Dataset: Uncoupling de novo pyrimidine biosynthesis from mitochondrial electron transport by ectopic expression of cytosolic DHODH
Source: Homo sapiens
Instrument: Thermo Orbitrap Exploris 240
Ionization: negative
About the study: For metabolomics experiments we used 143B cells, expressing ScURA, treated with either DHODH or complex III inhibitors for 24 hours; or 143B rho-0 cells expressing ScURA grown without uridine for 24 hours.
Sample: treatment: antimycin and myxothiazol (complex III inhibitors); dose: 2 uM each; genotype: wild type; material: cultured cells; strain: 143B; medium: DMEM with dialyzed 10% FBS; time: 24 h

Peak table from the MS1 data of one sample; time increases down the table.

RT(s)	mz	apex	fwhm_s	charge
511	704.051	1.1e6	6	-
511	129.019	7.9e5	14	-
511	60.999	7.3e5	5	-
511	258.038	3.8e5	13	-
511	824.010	3.7e5	4	-
512	73.030	2.1e6	19	-
512	147.032	2.0e5	10	-
513	802.027	3.5e5	6	-
513	614.143	2.1e5	12	-
513	436.965	1.9e5	7	-
513	165.041	1.8e5	12	-
513	412.869	1.7e5	6	-
513	388.064	1.4e5	6	-
514	364.944	1.5e6	6	-
514	96.960	3.4e5	20	-
514	178.884	3.2e5	6	-
514	373.101	3.1e5	7	-
515	99.009	5.7e5	6	-
515	523.999	3.3e5	10	-
516	426.021	1.9e6	16	1
516	275.125	9.9e5	9	-
516	60.009	3.5e5	39	-
517	610.799	9.5e5	19	-
518	128.997	2.6e5	7	-
519	145.014	1.8e6	16	-
519	101.024	1.1e6	40	-
521	199.134	2.1e5	8	-
522	534.805	2.1e5	8	-
524	513.822	3.0e5	9	-
525	96.967	1.5e6	9	-
525	314.905	1.3e6	42	-
525	229.012	6.5e5	8	-
525	326.989	4.3e5	7	-
526	236.903	3.1e5	14	-
527	194.954	5.1e5	7	-
528	179.056	1.3e6	10	-
529	87.009	7.3e5	16	-
529	174.947	4.4e5	5	-
529	255.237	3.6e5	17	-
529	161.046	3.4e5	9	-
529	80.965	3.0e5	4	-
530	272.934	8.2e5	24	-
531	333.059	9.4e5	11	-
531	80.964	5.6e5	21	-
532	194.951	1.7e6	16	-
532	880.784	8.0e5	7	-
533	742.332	8.8e5	15	-
533	392.904	8.6e5	8	-
534	840.309	8.2e5	16	-
534	281.249	3.7e5	18	-
535	782.808	1.2e6	16	-
535	791.321	1.2e6	9	-
535	199.170	5.8e5	21	-
535	174.947	4.6e5	11	-
536	134.943	1.6e6	11	-
536	226.862	1.3e6	13	-
536	176.932	1.1e6	8	-
536	257.240	5.7e5	29	-
536	194.937	4.2e5	23	-
537	226.864	1.0e6	16	-
537	306.077	5.2e5	12	-
537	221.060	4.0e5	9	-
538	75.009	9.1e5	43	-
538	254.913	8.2e5	23	-
539	334.880	9.2e5	24	-
539	374.956	4.7e5	7	-
539	236.903	4.3e5	8	-
540	98.967	1.9e6	89	-
540	216.928	7.6e5	25	-
540	230.991	2.9e5	6	-
540	131.035	2.7e5	12	-
541	128.035	2.1e6	29	-
541	115.004	1.1e6	10	-
541	156.946	4.7e5	21	-
541	165.041	2.5e5	19	-
542	115.040	5.2e5	39	-
542	71.014	3.5e5	10	-
542	185.118	2.9e5	27	-
542	113.024	2.4e5	24	-
542	202.072	2.4e5	18	-
544	60.009	3.3e5	9	-
544	198.918	2.2e5	16	-
545	706.813	2.3e5	8	-
546	289.033	9.2e5	12	-
546	161.046	2.3e5	21	-
546	269.248	2.1e5	18	-
546	185.082	1.9e5	7	-
546	143.035	1.3e5	6	-
547	168.991	6.8e5	6	-
547	266.968	4.1e5	14	-
547	129.019	1.5e5	14	-
548	157.087	3.4e5	15	-
548	213.186	1.6e5	7	-
549	412.882	1.7e6	40	-
549	182.964	5.6e5	192	-
549	608.836	3.3e5	13	-
549	143.071	2.5e5	26	-
550	510.859	7.1e5	12	-
550	78.960	1.6e5	5	-
551	387.009	4.3e5	12	-
551	68.996	2.6e5	17	-
552	565.048	1.5e6	10	-
553	297.243	3.7e5	17	-
553	173.082	1.1e5	8	-
554	152.986	5.7e5	12	-
554	604.968	2.9e5	13	-
554	103.999	2.1e5	14	-
554	701.942	7.6e5	10	-
554	61.000	5.7e5	9	-
554	516.973	3.0e5	6	-
554	280.450	2.6e5	10	-
554	60.981	2.4e5	19	-
554	799.918	2.1e5	7	-
554	171.066	1.7e5	7	-
555	723.925	2.8e5	14	-
555	566.051	2.5e5	13	-
555	199.969	2.2e5	13	-
556	426.021	2.1e6	10	1
556	625.934	4.8e5	9	-
556	185.155	2.6e5	13	-
556	665.214	2.5e5	17	-
556	285.271	2.4e5	14	-
556	281.161	1.8e5	7	-
556	126.498	1.5e5	10	-
556	545.968	1.4e5	6	-
557	263.475	1.8e6	9	-
557	625.948	6.0e5	12	-
557	561.908	4.6e5	11	-
557	402.994	4.4e5	19	-
557	562.906	4.2e5	11	-
557	263.976	2.0e5	11	-
558	723.910	5.1e5	9	-
558	176.033	4.9e5	7	-
558	426.012	2.0e5	7	-
558	239.140	1.7e5	5	-
559	505.997	5.1e5	12	-
559	162.982	3.6e5	26	-
559	280.949	2.2e5	7	-
560	529.955	3.3e5	12	-
561	370.989	1.3e6	20	-
561	90.971	1.9e5	23	-
561	179.056	1.7e5	6	-
562	88.040	7.5e5	14	-
562	319.044	4.1e5	8	-
563	351.079	1.9e6	9	1
563	273.003	7.5e5	17	-
563	176.033	5.7e5	5	-
563	158.009	5.7e5	10	-
563	89.043	1.6e5	16	-
563	271.228	1.5e5	19	-
563	96.009	1.5e5	9	-
563	129.039	1.3e5	12	-
564	197.018	2.7e5	8	-
564	569.015	2.5e5	5	-
564	468.966	2.2e5	8	-
564	114.020	1.9e5	23	-
564	100.040	1.7e5	15	-
565	184.986	2.0e6	7	-
565	435.065	1.2e6	9	-
565	373.060	7.7e5	7	-
565	294.995	5.9e5	12	-
565	490.948	5.6e5	11	-
565	157.025	4.7e5	12	-
565	742.067	3.1e5	7	-
565	449.056	2.0e5	13	-
566	392.971	6.3e5	11	-
566	274.961	5.3e5	10	-
566	471.038	2.5e5	6	-
566	350.999	1.8e5	7	-
567	412.882	1.6e6	8	-
567	178.884	5.4e5	8	-
567	197.895	5.2e5	7	-
567	510.859	4.0e5	9	-
567	454.976	3.1e5	9	-
567	194.900	2.7e5	4	-
567	158.925	2.1e5	6	-
567	161.046	1.9e5	20	-
567	185.155	1.6e5	12	-
567	236.903	1.3e5	6	-
568	134.047	2.8e5	31	-
568	436.069	1.6e5	8	-
568	356.999	2.0e6	9	-
568	275.088	3.4e5	10	-
568	170.997	2.3e5	46	-
568	98.974	1.8e5	7	-
569	574.935	2.9e5	8	-
569	440.132	2.5e5	9	-
569	532.841	2.1e5	12	-
570	60.986	7.1e5	4	-
570	60.999	5.5e5	9	-
570	303.083	4.9e5	8	-
570	87.045	2.2e5	23	-
571	401.060	3.4e5	6	-
572	349.053	2.0e5	16	-
572	60.968	1.3e5	7	-
573	94.981	8.1e5	65	-
573	380.015	7.4e5	9	-
573	112.040	2.2e5	12	-
573	434.864	1.8e5	11	-
574	282.963	5.6e5	11	-
